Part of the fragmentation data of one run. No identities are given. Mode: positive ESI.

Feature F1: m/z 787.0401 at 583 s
(393.2967,999)
(787.0401,945)
(184.0739,612)
(413.2621,513)
(784.5801,281)
(175.1331,269)
(186.1234,267)
(394.2990,265)
(785.0619,256)
(414.2693,251)

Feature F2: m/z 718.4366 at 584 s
(423.2018,999)
(295.1553,473)
(367.1401,463)
(323.1461,460)
(497.2741,337)
(184.0739,319)
(311.0006,306)
(424.2033,298)
(239.0877,283)
(715.4701,267)

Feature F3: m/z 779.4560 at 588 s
(779.4568,999)
(117.0927,399)
(233.1747,280)
(184.0714,176)
(349.2544,156)
(175.1308,150)
(291.2148,132)
(447.2896,117)
(115.0745,115)
(157.1225,114)

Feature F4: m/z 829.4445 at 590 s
(829.4432,999)
(827.6078,446)
(365.1378,250)
(184.0701,225)
(827.5210,170)
(309.2823,147)
(515.3704,144)
(827.4763,143)
(826.5922,133)
(651.6079,130)

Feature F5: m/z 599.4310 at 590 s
(599.4281,999)
(317.1733,125)
(213.1586,107)
(223.1197,102)
(565.4765,99)
(163.0745,98)
(283.2653,95)
(332.2236,92)
(111.0781,90)
(189.1718,89)

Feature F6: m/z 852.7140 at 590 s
(283.2644,999)
(284.2661,499)
(852.7117,298)
(415.3402,98)
(808.9944,88)
(199.1307,85)
(850.6743,78)
(184.0728,76)
(309.2822,75)
(315.2917,66)

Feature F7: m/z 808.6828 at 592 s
(283.2603,999)
(184.0745,403)
(808.6890,384)
(146.9821,199)
(284.2702,162)
(117.0905,118)
(805.5142,114)
(806.5096,102)
(309.2786,99)
(626.5176,96)

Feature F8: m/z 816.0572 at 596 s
(816.0593,999)
(353.0136,620)
(813.6533,594)
(447.2916,423)
(409.0778,297)
(539.2053,285)
(505.3332,282)
(334.9993,219)
(737.4954,198)
(184.0775,196)

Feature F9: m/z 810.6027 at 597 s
(175.1336,999)
(233.1734,906)
(808.6774,809)
(117.0903,670)
(283.2637,411)
(810.6055,402)
(465.3470,369)
(291.2169,345)
(808.5743,338)
(115.0746,326)

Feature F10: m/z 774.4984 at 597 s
(184.0722,999)
(771.5153,569)
(321.0568,328)
(337.1042,279)
(772.0150,259)
(479.1900,252)
(367.0647,243)
(424.1269,242)
(423.1147,221)
(433.1819,185)

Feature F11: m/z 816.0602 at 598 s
(816.0573,999)
(447.2897,343)
(813.6305,334)
(813.5822,314)
(186.1233,290)
(233.1745,263)
(621.4143,236)
(175.1328,228)
(273.1876,222)
(737.5054,214)

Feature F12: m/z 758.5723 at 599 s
(184.0730,999)
(758.5641,112)
(755.5658,94)
(185.0774,82)
(756.5062,78)
(756.5630,76)
(351.0697,63)
(307.0762,58)
(438.3595,51)
(423.1180,45)

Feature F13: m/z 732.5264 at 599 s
(184.0727,999)
(570.4688,368)
(571.4656,179)
(569.4916,106)
(550.4725,100)
(730.5406,93)
(157.1000,92)
(730.5782,85)
(195.1292,82)
(185.0817,77)

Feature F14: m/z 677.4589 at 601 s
(365.1365,999)
(677.4550,813)
(337.1041,368)
(366.1355,210)
(675.4349,146)
(227.1292,135)
(421.2222,107)
(239.0883,93)
(338.1050,88)
(489.3566,84)

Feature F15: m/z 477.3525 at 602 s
(477.3550,999)
(193.1536,125)
(173.1344,100)
(313.3682,94)
(149.1358,93)
(109.1068,84)
(129.0578,84)
(177.1206,84)
(303.2338,84)
(95.0845,78)

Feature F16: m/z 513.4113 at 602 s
(513.4099,999)
(511.3929,114)
(163.1094,106)
(95.0836,83)
(120.0882,62)
(497.4065,57)
(341.3050,57)
(178.1315,55)
(511.0955,52)
(142.9390,49)

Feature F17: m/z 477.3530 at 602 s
(477.3566,999)
(119.0879,266)
(121.0980,207)
(107.0857,165)
(457.2551,122)
(111.0432,108)
(145.1055,106)
(461.3310,104)
(137.1348,100)
(136.9991,95)

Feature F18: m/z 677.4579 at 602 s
(677.4617,999)
(365.1339,903)
(337.1040,442)
(674.5217,160)
(421.2172,132)
(366.1358,118)
(489.3462,118)
(338.1061,86)
(675.5153,78)
(675.4794,73)

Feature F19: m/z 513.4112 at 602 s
(513.4095,999)
(511.3904,251)
(119.0815,75)
(142.9453,69)
(175.1174,63)
(159.0814,54)
(249.1742,53)
(208.9150,53)
(163.0763,52)
(221.1562,52)

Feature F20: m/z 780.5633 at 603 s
(780.5585,999)
(337.1036,665)
(777.6216,631)
(778.5110,588)
(175.1306,570)
(465.3646,547)
(184.0746,529)
(278.2104,506)
(505.3298,434)
(705.3747,434)

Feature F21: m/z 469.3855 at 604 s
(469.3845,999)
(467.3766,146)
(131.0843,63)
(466.4002,56)
(254.2610,54)
(395.2141,50)
(133.0994,48)
(147.1174,45)
(180.9902,44)
(271.1128,43)

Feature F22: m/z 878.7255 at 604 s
(309.2780,999)
(878.7147,379)
(310.2785,165)
(535.3912,123)
(133.0844,92)
(469.3708,89)
(874.6539,89)
(876.6100,85)
(875.5858,83)
(737.4841,82)

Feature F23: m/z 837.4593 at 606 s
(837.4599,999)
(309.2781,352)
(835.4815,168)
(781.4010,69)
(834.7019,65)
(835.5723,51)
(310.2834,47)
(835.6876,46)
(834.6302,42)
(835.6178,33)

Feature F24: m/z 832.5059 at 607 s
(309.2774,999)
(537.2688,979)
(639.3345,588)
(538.2734,261)
(640.3415,204)
(435.2058,172)
(295.0088,144)
(367.0278,129)
(829.6354,119)
(611.3526,116)

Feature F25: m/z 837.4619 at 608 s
(837.4562,999)
(835.4749,274)
(309.2778,229)
(310.2804,102)
(834.7036,74)
(781.4114,65)
(835.6912,42)
(538.2670,41)
(834.4629,32)
(835.5775,29)

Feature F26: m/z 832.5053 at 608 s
(309.2783,999)
(537.2656,826)
(639.3362,470)
(538.2698,204)
(407.1286,181)
(310.2809,173)
(335.1504,153)
(435.2092,151)
(481.2100,137)
(640.3381,130)

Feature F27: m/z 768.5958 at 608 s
(283.2628,999)
(260.2387,731)
(184.0744,527)
(284.2700,462)
(243.2107,328)
(285.2695,318)
(765.4359,310)
(571.5263,303)
(337.1040,242)
(133.1023,236)

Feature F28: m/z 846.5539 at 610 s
(355.0280,999)
(844.5806,417)
(411.0921,310)
(485.1657,215)
(541.2190,212)
(412.0908,164)
(356.0327,162)
(373.0365,124)
(353.0052,91)
(429.0997,81)

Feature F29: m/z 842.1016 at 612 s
(175.1310,999)
(839.6468,937)
(842.1049,630)
(233.1723,556)
(839.4573,484)
(157.1230,482)
(838.4678,438)
(563.3740,367)
(840.5715,359)
(99.0775,358)

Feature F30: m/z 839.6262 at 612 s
(837.4577,999)
(175.1339,438)
(233.1744,432)
(157.1237,186)
(447.2986,185)
(365.1362,184)
(291.2159,173)
(186.1217,166)
(117.0904,163)
(836.6915,159)

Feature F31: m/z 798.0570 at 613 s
(795.6281,999)
(175.1336,295)
(795.5419,284)
(261.1778,265)
(618.5839,235)
(157.1239,228)
(233.1758,202)
(235.1553,185)
(780.6268,171)
(794.6311,163)

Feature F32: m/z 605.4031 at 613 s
(605.4030,999)
(225.0728,403)
(207.0616,279)
(603.4167,258)
(433.2480,243)
(545.3814,225)
(493.2691,220)
(179.0723,167)
(321.1610,167)
(320.1858,161)

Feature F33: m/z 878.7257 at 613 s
(309.2774,999)
(878.7195,365)
(310.2830,219)
(117.0890,159)
(115.0767,123)
(449.3446,85)
(507.1199,84)
(376.9891,78)
(629.2992,75)
(177.1158,72)

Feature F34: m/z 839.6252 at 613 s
(837.4619,999)
(175.1324,920)
(233.1735,900)
(117.0916,684)
(157.1213,499)
(186.1226,468)
(291.2174,457)
(244.1666,428)
(679.4537,396)
(447.2910,365)

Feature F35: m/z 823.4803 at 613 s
(823.4773,999)
(821.6324,76)
(325.2665,69)
(821.4661,68)
(355.0256,59)
(820.6314,55)
(509.4032,53)
(819.5715,49)
(821.5678,44)
(531.3675,41)

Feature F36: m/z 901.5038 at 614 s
(901.5001,999)
(283.2580,154)
(899.6892,91)
(899.6297,81)
(477.1340,53)
(898.6827,51)
(899.7573,50)
(293.2191,47)
(897.6730,47)
(284.2687,46)

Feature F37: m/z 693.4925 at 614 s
(693.4873,999)
(691.4720,350)
(409.2082,252)
(189.1111,113)
(690.6351,112)
(205.0855,110)
(485.4153,110)
(413.2879,106)
(657.4357,104)
(269.0998,98)

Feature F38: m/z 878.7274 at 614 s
(309.2780,999)
(878.7221,287)
(310.2839,158)
(844.5858,115)
(619.2531,103)
(133.0842,99)
(875.5946,92)
(311.2799,87)
(394.9944,86)
(875.6394,80)

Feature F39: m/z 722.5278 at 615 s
(283.2622,999)
(175.1319,594)
(720.6276,466)
(719.5079,441)
(389.2464,371)
(117.0887,325)
(563.3799,317)
(720.5062,256)
(233.1767,254)
(184.0678,236)

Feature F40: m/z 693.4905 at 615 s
(691.4723,999)
(691.4209,214)
(655.4160,178)
(690.4946,176)
(409.2174,164)
(325.2746,146)
(357.2686,146)
(457.2189,124)
(111.1187,116)
(399.2922,114)

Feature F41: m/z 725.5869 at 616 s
(725.5881,999)
(117.0900,420)
(175.1330,358)
(679.4612,312)
(337.1004,268)
(545.3682,189)
(447.2890,177)
(621.4157,157)
(505.3294,151)
(723.5090,146)

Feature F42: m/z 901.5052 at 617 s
(901.5077,999)
(283.2608,391)
(284.2679,266)
(899.6718,230)
(897.7519,198)
(899.7381,173)
(899.5812,161)
(899.6340,148)
(519.3016,122)
(844.6014,116)

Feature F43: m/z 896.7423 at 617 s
(283.2616,999)
(896.7451,330)
(284.2681,106)
(507.1286,104)
(894.6340,96)
(331.1909,83)
(893.6338,74)
(337.1071,70)
(177.1107,69)
(233.1712,67)

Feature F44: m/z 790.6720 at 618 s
(309.2789,999)
(184.0710,253)
(310.2817,221)
(787.5294,166)
(365.1346,136)
(790.6800,131)
(185.0805,113)
(788.5547,104)
(337.1039,99)
(311.2915,96)

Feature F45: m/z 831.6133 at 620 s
(517.3849,999)
(829.6286,960)
(518.3838,471)
(175.1324,440)
(291.2164,374)
(309.2833,324)
(337.1032,235)
(186.1206,208)
(520.4011,173)
(117.0909,172)

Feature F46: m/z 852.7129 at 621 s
(283.2626,999)
(852.7104,374)
(133.0851,194)
(284.2622,180)
(183.2135,151)
(117.0894,148)
(849.6192,114)
(109.0997,100)
(271.2697,100)
(849.6904,85)

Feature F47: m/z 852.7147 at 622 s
(283.2626,999)
(852.7202,230)
(285.2708,123)
(133.0873,94)
(849.6787,94)
(284.2693,85)
(199.1688,76)
(850.5931,72)
(849.6230,70)
(313.2755,62)

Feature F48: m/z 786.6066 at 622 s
(184.0727,999)
(309.2760,531)
(786.6021,319)
(473.3600,237)
(784.2066,211)
(588.5323,194)
(784.5633,191)
(783.8756,188)
(570.5222,186)
(783.5919,156)

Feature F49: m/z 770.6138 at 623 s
(770.6174,999)
(184.0722,328)
(260.2415,215)
(337.0971,210)
(459.3379,196)
(588.5333,170)
(117.0904,150)
(768.6030,143)
(109.1000,131)
(285.2784,121)

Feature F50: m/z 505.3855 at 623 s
(505.3861,999)
(503.3514,121)
(145.1085,99)
(396.2794,74)
(221.1196,71)
(365.1439,62)
(198.1082,60)
(247.1316,57)
(336.9757,57)
(128.0595,52)

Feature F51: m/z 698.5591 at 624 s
(262.2533,999)
(696.5386,720)
(698.5612,460)
(263.2510,455)
(695.5678,439)
(280.2591,232)
(337.1046,175)
(320.1503,165)
(696.4468,160)
(417.2251,156)

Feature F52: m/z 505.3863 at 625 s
(505.3849,999)
(503.3647,139)
(148.0871,90)
(305.1500,75)
(463.3516,74)
(502.3904,69)
(405.2623,64)
(97.1015,60)
(200.1752,59)
(184.8859,58)

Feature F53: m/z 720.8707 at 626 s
(283.2620,999)
(175.1322,478)
(233.1735,475)
(284.2668,306)
(117.0906,281)
(621.4254,269)
(447.2887,250)
(505.3346,232)
(679.4572,199)
(411.3659,154)

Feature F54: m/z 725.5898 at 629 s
(725.5892,999)
(389.2543,218)
(447.2930,214)
(621.4142,162)
(679.4550,159)
(283.2622,152)
(563.3749,149)
(175.1304,131)
(505.3418,129)
(438.2847,125)

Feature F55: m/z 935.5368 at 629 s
(935.5332,999)
(526.1660,91)
(933.6743,83)
(933.7380,82)
(414.0434,79)
(413.0362,78)
(396.0234,77)
(599.2510,75)
(469.0912,72)
(933.7794,71)

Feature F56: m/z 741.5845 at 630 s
(741.5883,999)
(739.5851,155)
(184.0787,117)
(738.5557,104)
(318.2104,94)
(313.2041,90)
(125.1346,82)
(486.2872,74)
(739.0748,70)
(383.1884,68)

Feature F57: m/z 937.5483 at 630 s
(937.5479,999)
(935.5345,385)
(934.6713,34)
(471.1083,31)
(935.6529,29)
(307.2640,27)
(469.0882,27)
(133.0854,27)
(526.1694,27)
(470.0954,26)

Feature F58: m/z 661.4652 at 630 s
(661.4664,999)
(659.4843,262)
(311.2897,227)
(312.2915,176)
(658.4996,132)
(659.5374,129)
(349.2092,120)
(379.2547,112)
(505.3810,110)
(261.1476,106)

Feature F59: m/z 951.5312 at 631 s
(951.5337,999)
(949.5502,198)
(947.7281,122)
(948.7048,118)
(947.6354,86)
(949.7177,84)
(309.2881,70)
(803.4823,61)
(147.1156,59)
(323.0718,57)

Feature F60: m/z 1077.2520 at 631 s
(1074.7693,999)
(1075.2712,990)
(1077.2594,879)
(1074.2822,818)
(157.1229,415)
(273.1894,334)
(117.0917,303)
(302.2031,287)
(466.3348,237)
(853.5877,212)

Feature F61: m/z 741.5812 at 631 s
(741.5858,999)
(739.5837,270)
(309.2791,159)
(603.5324,103)
(165.0994,87)
(325.2747,77)
(205.2010,75)
(184.0718,69)
(249.1412,69)
(127.0717,67)

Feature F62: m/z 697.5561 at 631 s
(697.5613,999)
(695.5423,293)
(399.2372,89)
(105.0704,69)
(309.2859,67)
(413.2719,67)
(387.2552,64)
(364.2530,62)
(261.1428,61)
(229.1512,60)

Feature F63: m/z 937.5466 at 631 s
(937.5483,999)
(935.5308,371)
(413.0293,36)
(395.0218,25)
(414.0366,23)
(469.1039,22)
(525.1519,19)
(396.0285,18)
(283.2600,16)
(307.2581,16)

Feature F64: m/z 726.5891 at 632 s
(726.5909,999)
(389.2476,395)
(175.1320,303)
(447.2934,283)
(505.3308,281)
(117.0893,269)
(563.3779,218)
(199.1666,213)
(723.5683,212)
(724.5829,212)

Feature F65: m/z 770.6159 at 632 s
(770.6160,999)
(184.0737,264)
(284.2657,154)
(131.0828,144)
(200.1739,133)
(199.1682,122)
(768.5634,121)
(233.2261,103)
(201.1635,86)
(767.5498,84)

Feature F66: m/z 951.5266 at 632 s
(951.5234,999)
(949.5568,145)
(947.6493,116)
(949.7177,114)
(949.6636,90)
(872.1202,89)
(874.1115,89)
(309.2750,87)
(283.2643,72)
(947.7048,70)

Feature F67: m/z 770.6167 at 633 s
(770.6241,999)
(767.5410,157)
(184.0705,153)
(768.5468,84)
(199.1712,76)
(767.6490,71)
(633.5191,61)
(233.1708,60)
(768.6201,54)
(415.2039,53)

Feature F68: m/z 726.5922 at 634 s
(726.5964,999)
(447.2921,260)
(438.2951,247)
(117.0922,238)
(233.1740,193)
(199.1676,192)
(724.5839,191)
(621.4142,188)
(175.1323,160)
(215.1445,158)

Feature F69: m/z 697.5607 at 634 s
(697.5594,999)
(695.5466,424)
(387.2512,245)
(309.2771,105)
(417.2233,103)
(694.5092,101)
(263.1271,84)
(399.2383,76)
(413.2646,74)
(243.1369,74)

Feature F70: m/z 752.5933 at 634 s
(227.1993,999)
(311.2953,271)
(749.4871,226)
(312.2908,178)
(228.2056,162)
(389.3065,112)
(750.5294,111)
(195.1008,93)
(359.2520,82)
(255.2307,79)

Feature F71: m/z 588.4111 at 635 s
(447.2940,999)
(389.2466,830)
(117.0886,666)
(317.1701,608)
(505.3400,608)
(563.3734,590)
(467.3061,542)
(307.1891,509)
(409.2758,505)
(585.4155,462)

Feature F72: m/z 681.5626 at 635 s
(365.1341,999)
(337.1034,765)
(681.5615,642)
(366.1340,319)
(338.1065,198)
(199.1651,149)
(283.2661,102)
(678.4835,82)
(679.4755,65)
(200.1729,57)

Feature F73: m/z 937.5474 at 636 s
(937.5465,999)
(935.5256,118)
(395.0268,62)
(413.0307,42)
(396.0239,32)
(469.0958,27)
(283.2610,26)
(471.1063,25)
(414.0353,23)
(307.2607,19)

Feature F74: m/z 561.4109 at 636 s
(561.4071,999)
(559.5151,485)
(559.3923,148)
(275.1228,73)
(273.1547,61)
(282.2753,56)
(179.1422,41)
(119.0872,40)
(259.2045,39)
(135.0825,39)

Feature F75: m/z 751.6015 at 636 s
(751.6017,999)
(749.5127,203)
(310.2834,99)
(133.0853,93)
(311.2915,93)
(748.6567,89)
(227.1991,85)
(309.2757,82)
(748.5355,72)
(748.5963,72)

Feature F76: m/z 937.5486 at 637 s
(937.5474,999)
(935.5322,131)
(413.0369,75)
(395.0138,38)
(307.2639,37)
(935.6821,33)
(396.0311,24)
(469.1034,23)
(526.1607,23)
(415.0318,22)

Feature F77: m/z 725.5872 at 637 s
(725.5885,999)
(175.1319,166)
(621.4152,120)
(438.2850,117)
(117.0919,115)
(215.1427,109)
(447.2892,109)
(622.4268,109)
(389.2478,103)
(505.3346,100)

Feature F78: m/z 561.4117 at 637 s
(561.4124,999)
(559.5186,374)
(559.3959,71)
(501.3833,49)
(158.9683,42)
(289.1893,41)
(164.0770,36)
(199.1236,35)
(282.2723,34)
(255.2151,34)

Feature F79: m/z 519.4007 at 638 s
(235.1284,999)
(519.4059,283)
(517.3786,105)
(236.1257,70)
(169.1266,64)
(280.0863,60)
(501.3767,55)
(416.3184,55)
(135.1161,51)
(249.1077,40)

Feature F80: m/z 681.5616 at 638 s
(365.1339,999)
(681.5629,624)
(337.1050,365)
(366.1403,302)
(679.5516,117)
(199.1677,88)
(338.1023,80)
(227.2007,67)
(678.5392,64)
(284.2618,53)

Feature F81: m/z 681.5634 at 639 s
(365.1356,999)
(681.5612,634)
(337.1029,284)
(366.1381,192)
(199.1664,101)
(482.2201,64)
(338.1110,63)
(679.5515,62)
(149.0952,49)
(284.2632,44)

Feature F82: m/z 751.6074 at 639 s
(751.6086,999)
(749.5155,194)
(309.2756,135)
(311.2996,133)
(749.6035,117)
(283.1729,76)
(117.0969,71)
(310.2781,61)
(561.4211,43)
(747.6345,43)

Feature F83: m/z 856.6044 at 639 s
(854.6281,999)
(175.1317,297)
(853.7044,270)
(852.7216,211)
(853.5912,203)
(283.2618,195)
(117.0868,177)
(515.3687,172)
(790.5801,160)
(233.1753,142)

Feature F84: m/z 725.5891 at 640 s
(725.5876,999)
(447.2881,167)
(175.1367,153)
(233.1737,139)
(563.3771,121)
(723.5622,109)
(117.0907,107)
(186.1234,101)
(496.3254,88)
(679.4586,84)

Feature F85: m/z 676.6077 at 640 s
(283.2606,999)
(365.1348,741)
(337.1024,360)
(284.2682,117)
(421.3087,57)
(361.2355,48)
(123.0791,47)
(417.2036,47)
(673.4644,45)
(199.1654,45)

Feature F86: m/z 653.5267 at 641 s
(337.1030,999)
(653.5314,322)
(338.1101,240)
(651.5328,124)
(401.2298,82)
(298.1733,60)
(211.0977,55)
(339.1115,52)

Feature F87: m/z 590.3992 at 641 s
(590.3979,999)
(447.2904,452)
(389.2538,437)
(587.5457,384)
(505.3271,264)
(319.1851,261)
(307.1830,234)
(313.1940,214)
(588.4281,197)
(273.1917,190)

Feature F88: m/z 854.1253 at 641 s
(850.6898,999)
(101.0965,818)
(233.1761,593)
(283.2596,561)
(851.6982,554)
(852.6075,544)
(851.5948,470)
(319.2074,447)
(563.3983,443)
(175.1252,413)

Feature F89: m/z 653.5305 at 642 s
(337.1032,999)
(653.5316,352)
(338.1062,181)
(401.2256,69)
(339.1071,50)
(361.2317,48)
(651.5016,45)

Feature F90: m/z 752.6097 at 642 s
(752.6034,999)
(749.5159,205)
(750.6093,180)
(749.5946,163)
(113.0621,138)
(749.6727,132)
(750.5166,132)
(337.1077,129)
(749.5593,128)
(421.3428,109)

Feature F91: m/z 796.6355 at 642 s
(796.6349,999)
(794.5988,188)
(311.2923,187)
(309.2768,152)
(158.9624,151)
(793.5868,131)
(179.1467,129)
(793.6310,123)
(792.6983,115)
(309.2096,110)

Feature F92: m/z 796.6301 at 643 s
(796.6344,999)
(793.5803,130)
(499.3438,102)
(310.2791,100)
(499.3885,91)
(282.2006,89)
(793.5321,87)
(283.2456,84)
(301.2059,83)
(794.5929,83)

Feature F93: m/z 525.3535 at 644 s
(525.3535,999)
(522.5931,126)
(151.1084,92)
(523.4298,88)
(243.1325,86)
(177.1150,77)
(165.1194,74)
(141.0860,72)
(107.0856,70)
(337.1035,62)

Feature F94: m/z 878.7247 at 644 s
(309.2784,999)
(874.6023,475)
(875.1077,454)
(878.7278,440)
(310.2846,232)
(117.0917,158)
(875.6113,144)
(311.2849,139)
(876.6243,129)
(183.2101,128)

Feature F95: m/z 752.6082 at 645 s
(752.6066,999)
(749.5456,225)
(337.1077,180)
(311.2943,175)
(312.2998,175)
(411.3596,156)
(471.3078,156)
(750.5625,130)
(293.2085,100)
(749.4489,94)

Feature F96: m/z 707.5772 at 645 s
(365.1362,999)
(707.5795,919)
(311.2927,433)
(366.1362,244)
(705.4965,171)
(704.5127,169)
(310.2794,99)
(583.4072,94)
(477.2980,71)
(175.1563,67)

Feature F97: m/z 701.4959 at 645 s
(309.2780,999)
(701.4928,660)
(311.2897,319)
(699.5551,299)
(699.4890,247)
(417.2225,219)
(310.2823,218)
(387.2541,213)
(418.2241,151)
(698.5656,134)

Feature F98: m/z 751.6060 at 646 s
(751.6034,999)
(310.2793,184)
(311.2928,134)
(309.2818,104)
(749.5179,101)
(749.5684,53)
(175.1142,46)
(201.1595,46)
(618.5076,46)
(411.3593,41)

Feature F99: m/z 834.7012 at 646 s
(309.2785,999)
(834.6970,375)
(310.2814,294)
(221.1395,92)
(831.6218,81)
(831.6712,66)
(365.1334,65)
(653.5902,64)
(353.3061,63)
(311.3016,56)

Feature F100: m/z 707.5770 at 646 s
(365.1342,999)
(707.5770,721)
(366.1338,206)
(311.2965,168)
(705.5184,141)
(199.1644,100)
(704.5146,87)
(705.5894,72)
(643.4810,65)
(177.1177,57)

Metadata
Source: Homo sapiens
Mass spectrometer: maXis
Study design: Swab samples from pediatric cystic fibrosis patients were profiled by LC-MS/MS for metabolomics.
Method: maXis LC-MS/MS
Clinical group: pediatric cystic fibrosis
Project: Pediatric CF samples
Tags: Cystic fibrosis, pediatric
